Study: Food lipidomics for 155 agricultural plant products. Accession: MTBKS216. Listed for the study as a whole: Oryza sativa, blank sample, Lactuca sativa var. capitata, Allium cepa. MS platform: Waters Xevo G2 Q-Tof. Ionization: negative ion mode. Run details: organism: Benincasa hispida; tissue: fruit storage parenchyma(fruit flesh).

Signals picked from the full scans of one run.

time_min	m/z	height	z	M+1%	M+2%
5.39	671.480	3.0e2	1	42	-
5.39	840.588	2.9e2	-	-	-
5.40	858.631	4.6e2	-	-	-
5.40	700.607	4.4e2	-	-	-
5.40	770.573	4.2e2	-	-	-
5.40	255.825	2.4e2	-	-	-
5.40	865.654	1.6e2	-	-	-
5.40	134.895	2.2e2	-	-	-
5.40	130.038	2.2e2	-	-	-
5.41	121.041	1.7e2	-	-	-
5.41	322.712	3.3e2	-	-	-
5.41	915.704	3.0e2	-	-	-
5.41	134.037	3.0e2	-	-	-
5.41	136.053	2.7e2	-	-	-
5.41	123.057	2.4e2	-	-	-
5.41	927.588	2.2e2	-	-	-
5.41	1004.520	2.0e2	-	-	-
5.41	937.540	1.7e2	-	-	-
5.41	987.671	4.2e2	-	-	-
5.41	670.461	1.9e2	-	-	-
5.42	914.688	5.5e2	-	-	-
5.42	669.450	3.2e2	-	-	-
5.42	968.547	2.6e2	-	-	-
5.42	925.616	2.0e2	-	-	-
5.42	320.714	3.9e2	-	-	-
5.42	1028.672	1.9e2	-	-	-
5.42	257.820	1.8e2	-	-	-
5.43	191.860	2.2e2	-	-	-
5.43	144.926	2.0e2	-	-	-
5.43	699.589	3.8e2	-	-	-
5.43	828.606	3.2e2	-	-	-
5.43	199.808	2.8e2	-	-	-
5.43	106.040	2.5e2	-	-	-
5.43	874.693	2.3e2	-	-	-
5.43	107.025	2.1e2	-	-	-
5.43	243.901	1.8e2	-	-	-
5.44	159.977	4.0e2	-	-	-
5.44	797.597	3.3e2	-	-	-
5.44	826.686	1.7e2	-	-	-
5.44	909.689	3.7e2	1	77	-
5.44	130.043	2.7e2	-	-	-
5.44	884.690	2.4e2	-	-	-
5.44	700.601	4.9e2	-	-	-
5.45	699.597	4.7e2	-	-	-
5.45	672.577	3.1e2	-	-	-
5.45	900.689	2.7e2	-	-	-
5.45	912.672	2.3e2	-	-	-
5.45	926.576	1.6e2	-	-	-
5.45	705.588	4.1e2	-	-	-
5.45	949.522	2.5e2	-	-	-
5.45	954.594	2.3e2	-	-	-
5.46	769.579	3.4e2	-	-	-
5.46	144.882	3.1e2	-	-	-
5.46	1004.514	2.8e2	-	-	-
5.46	908.699	2.5e2	-	-	-
5.46	137.009	2.6e2	-	-	-
5.46	751.620	2.6e2	1	76	-
5.46	695.461	3.1e2	-	-	-
5.46	1006.519	2.0e2	-	-	-
5.47	148.052	3.9e2	-	-	-
5.47	691.449	3.4e2	-	-	-
5.47	938.651	3.0e2	-	-	-
5.48	671.470	3.3e2	-	-	-
5.48	966.572	2.7e2	-	-	-
5.48	940.650	2.6e2	-	-	-
5.48	700.578	1.6e2	-	-	-
5.48	101.935	2.4e2	-	-	-
5.49	873.683	3.3e2	-	-	-
5.49	953.601	1.8e2	-	-	-
5.49	976.745	5.6e2	-	-	-
5.49	142.883	3.9e2	-	-	-
5.49	1002.731	3.2e2	-	-	-
5.49	889.660	2.5e2	-	-	-
5.49	751.640	2.4e2	-	-	-
5.49	255.827	1.7e2	-	-	-
5.49	922.654	4.2e2	-	-	-
5.49	938.553	3.0e2	-	-	-
5.50	693.459	2.7e2	-	-	-
5.50	123.057	1.7e2	-	-	-
5.50	830.582	2.8e2	-	-	-
5.51	669.455	2.2e2	-	-	-
5.51	1051.747	2.2e2	-	-	-
5.51	895.667	5.1e2	-	-	-
5.51	802.558	3.0e2	-	-	-
5.51	107.022	1.6e2	-	-	-
5.52	881.658	4.1e2	-	-	-
5.52	219.845	3.8e2	-	-	-
5.52	671.465	3.6e2	-	-	-
5.52	954.661	4.9e2	-	-	-
5.52	867.628	4.5e2	-	-	-
5.53	884.646	3.1e2	-	-	-
5.53	941.726	3.1e2	-	-	-
5.53	970.684	2.9e2	-	-	-
5.54	895.685	4.7e2	-	-	-
5.54	299.204	4.2e2	-	-	-
5.54	124.049	2.1e2	-	-	-
5.54	899.516	2.0e2	-	-	-
5.55	148.050	2.5e2	-	-	-
5.55	956.658	2.4e2	-	-	-
5.55	884.581	3.5e2	-	-	-
